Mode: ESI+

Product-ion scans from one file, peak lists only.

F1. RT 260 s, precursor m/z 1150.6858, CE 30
158.9643 31
208.8910 15
216.9228 70
218.9198 29
226.8491 100
226.9513 69
344.8663 12
352.8986 18
402.8241 18
410.8560 12
412.8539 27
420.8854 16
810.7477 22
878.7354 62
946.7240 51
980.7167 11
1014.7104 64
1082.7026 22

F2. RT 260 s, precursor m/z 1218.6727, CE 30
158.9642 29
216.9229 67
218.9196 26
226.8275 12
226.8369 31
226.8542 100
226.9518 56
344.8659 13
352.8977 16
402.8252 20
410.8574 14
412.8540 21
420.8846 18
878.7365 15
946.7231 35
1014.7103 45
1082.6995 54
1150.6859 23

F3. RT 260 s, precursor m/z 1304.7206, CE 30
158.9642 47
216.9227 56
226.8376 26
226.8437 62
226.8491 67
226.8524 53
226.8550 64
226.9515 100
352.8978 45
362.9264 29
420.8849 59
430.9142 26
488.8723 21
896.7953 25
964.7852 26
1032.7717 61
1100.7590 56
1168.7467 50

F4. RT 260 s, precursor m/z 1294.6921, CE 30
158.9641 45
216.9227 100
226.8554 22
226.9514 87
342.8684 13
352.8977 48
362.9265 14
410.8565 50
420.8849 54
478.8441 21
488.8729 16
546.8312 15
886.7670 24
954.7504 25
1022.7434 77
1090.7299 70
1158.7189 84
1226.7061 21

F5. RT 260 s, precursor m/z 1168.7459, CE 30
158.9642 49
216.9227 56
226.8392 9
226.8434 32
226.8491 32
226.8552 21
226.8609 11
226.9515 100
352.8976 47
362.9264 29
420.8848 38
430.9136 16
760.8220 26
828.8093 23
896.7964 62
964.7839 36
1032.7714 41
1100.7595 15

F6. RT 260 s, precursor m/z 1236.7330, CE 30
158.9642 50
216.9227 54
226.8391 15
226.8428 51
226.8552 34
226.8587 22
226.9514 100
352.8975 47
362.9266 27
420.8849 53
430.9137 20
488.8728 13
828.8103 27
896.7964 31
964.7837 64
1032.7716 50
1100.7596 51
1168.7504 14

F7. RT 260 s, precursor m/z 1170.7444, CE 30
158.9642 42
216.9228 11
218.9197 30
226.8407 56
226.8491 100
226.8568 61
226.9514 77
354.8950 25
362.9272 19
422.8820 27
430.9137 12
762.8212 21
830.8091 17
898.7950 39
966.7825 23
1034.7708 25
1102.7542 12

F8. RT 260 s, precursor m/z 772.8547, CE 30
90.9767 89
92.9810 7
158.9640 49
160.9685 8
226.8494 16
226.9513 100
227.9550 9
228.9557 29
362.9265 9
430.9139 11
432.9189 11
498.9007 16
500.9052 29
566.8884 10
568.8922 20
636.8815 22
704.8666 10

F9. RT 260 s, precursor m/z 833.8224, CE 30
90.9768 70
158.9641 51
216.9226 23
226.8401 20
226.8489 12
226.8560 33
226.9514 100
352.8980 15
362.9263 22
420.8844 16
430.9137 20
488.8730 5
498.9012 5
556.8596 5
566.8879 5
692.8354 6
760.8231 7
828.8071 5

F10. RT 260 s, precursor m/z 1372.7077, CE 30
158.9642 53
216.9227 54
226.8490 45
226.9514 100
352.8976 38
362.9266 29
420.8849 61
430.9138 29
488.8730 21
556.8591 13
964.7836 23
1032.7715 27
1100.7593 74
1134.7504 9
1168.7465 52
1202.7413 11
1236.7340 60
1304.7200 17

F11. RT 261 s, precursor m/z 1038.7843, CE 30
158.9642 45
216.9228 13
226.8490 75
226.9515 100
362.9265 20
430.9146 17
868.8176 9

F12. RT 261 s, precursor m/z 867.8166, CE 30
90.9768 61
158.9641 50
216.9227 23
226.8405 15
226.8455 29
226.8570 19
226.8603 6
226.9514 100
352.8980 12
362.9265 24
420.8846 18
430.9133 19
488.8720 5
498.9019 4
556.8597 6
624.8474 4
692.8349 4
760.8226 6

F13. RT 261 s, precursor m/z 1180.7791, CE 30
158.9641 56
226.8463 90
226.8631 17
226.8732 9
226.9512 100
227.9550 10
228.9562 13
362.9265 42
364.9304 11
430.9142 24
771.8561 10
839.8421 10
840.8438 11
906.8229 11
907.8234 15
908.8284 32
976.8170 16
1044.8086 15

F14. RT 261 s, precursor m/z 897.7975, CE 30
158.9641 43
216.9227 42
217.9258 5
226.8427 47
226.8587 23
226.9514 100
227.9545 13
352.8974 13
362.9267 14
420.8856 12
430.9138 9
488.8725 6
624.8475 12
625.8524 14
692.8352 14
693.8376 16
760.8226 7
761.8237 18

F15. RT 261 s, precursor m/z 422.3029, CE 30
226.8507 20
422.3031 100

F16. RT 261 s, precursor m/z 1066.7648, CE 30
158.9643 25
216.9223 21
226.8489 100
226.9513 50
420.8856 12
430.9146 8
896.7982 13
930.7882 14

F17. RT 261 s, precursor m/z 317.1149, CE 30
226.8513 96
226.8577 39
317.1160 100

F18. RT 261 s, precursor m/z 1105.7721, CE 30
158.9641 37
216.9227 21
226.8489 100
226.9516 75
352.8983 9
362.9269 15
420.8851 14
430.9138 18
498.9027 8
556.8602 9
624.8494 8
692.8329 11
867.8188 11
901.8096 18
935.8016 17
969.7955 20
1003.7924 18
1037.7870 10

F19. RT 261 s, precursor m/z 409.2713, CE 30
226.8509 73
257.0445 58
409.2724 100

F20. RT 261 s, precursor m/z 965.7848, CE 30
158.9642 50
216.9227 42
218.9196 7
226.8522 6
226.9515 100
227.9552 11
352.8975 19
362.9266 14
420.8853 14
430.9144 9
556.8590 7
692.8342 18
693.8388 22
760.8210 10
761.8256 17
828.8079 6
829.8100 19
897.8007 6

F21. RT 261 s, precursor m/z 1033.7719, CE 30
158.9642 54
216.9228 43
226.8398 19
226.8555 31
226.9514 100
227.9548 10
352.8974 24
362.9265 16
420.8849 15
430.9137 11
624.8466 10
692.8352 10
760.8220 16
761.8270 18
828.8085 10
829.8109 17
896.7958 9
897.7993 19

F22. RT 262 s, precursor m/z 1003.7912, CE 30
158.9642 40
216.9227 24
226.8424 33
226.8490 56
226.8598 17
226.9515 100
352.8978 8
362.9265 20
420.8853 16
430.9139 24
488.8721 9
498.9008 5
556.8607 6
566.8893 6
833.8250 6
867.8163 9
901.8117 7
935.8035 5

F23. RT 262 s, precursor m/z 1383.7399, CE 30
158.9642 45
226.8459 7
226.9514 100
294.9392 7
362.9263 38
430.9138 37
498.9011 9
838.8388 8
974.8109 11
1042.7948 14
1110.7885 25
1111.7859 11
1144.7760 7
1178.7709 18
1179.7797 9
1246.7604 18
1247.2648 7
1247.7650 9

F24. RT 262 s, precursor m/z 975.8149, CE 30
158.9641 52
160.0370 9
226.8490 43
226.8571 6
226.9514 100
227.9550 18
294.9392 6
362.9265 23
430.9134 15
566.8890 10
634.8769 7
635.8799 7
702.8633 22
703.8672 22
770.8501 9
771.8536 13
838.8376 8
839.8387 14

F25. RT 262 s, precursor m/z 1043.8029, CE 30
158.9641 44
226.8399 10
226.8491 57
226.8558 17
226.9514 100
227.9547 16
362.9263 23
363.9301 11
430.9137 19
498.9009 7
634.8777 11
702.8614 12
703.8680 8
770.8520 18
771.8531 19
838.8379 9
839.8417 13
907.8277 15

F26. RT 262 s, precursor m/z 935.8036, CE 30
158.9642 49
216.9227 21
226.8387 11
226.8416 19
226.8545 33
226.8578 14
226.9514 100
352.8977 12
362.9266 23
420.8850 19
430.9138 18
488.8714 8
498.9011 6
556.8604 7
566.8890 5
624.8462 5
692.8346 4
760.8212 4

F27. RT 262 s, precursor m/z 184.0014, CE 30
125.0209 2
125.0708 5
148.0392 2
166.0498 3
184.0013 100

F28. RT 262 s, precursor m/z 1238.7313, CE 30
158.9641 54
216.9227 17
218.9197 35
226.8443 59
226.8600 14
226.9513 100
354.8954 22
362.9268 24
422.8817 30
430.9136 17
490.8695 10
830.8097 14
898.7904 14
966.7839 38
1033.7683 9
1034.7684 31
1102.7589 38
1170.7466 10

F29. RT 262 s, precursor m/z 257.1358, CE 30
212.2010 12
226.8507 20
226.8540 16
257.1361 100

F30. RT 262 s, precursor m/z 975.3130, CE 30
158.9641 45
226.8505 22
226.9513 100
294.9388 5
362.9264 24
430.9136 15
498.9019 4
566.8874 13
634.8772 9
702.8632 37
770.8506 21
838.8379 16
906.8253 4
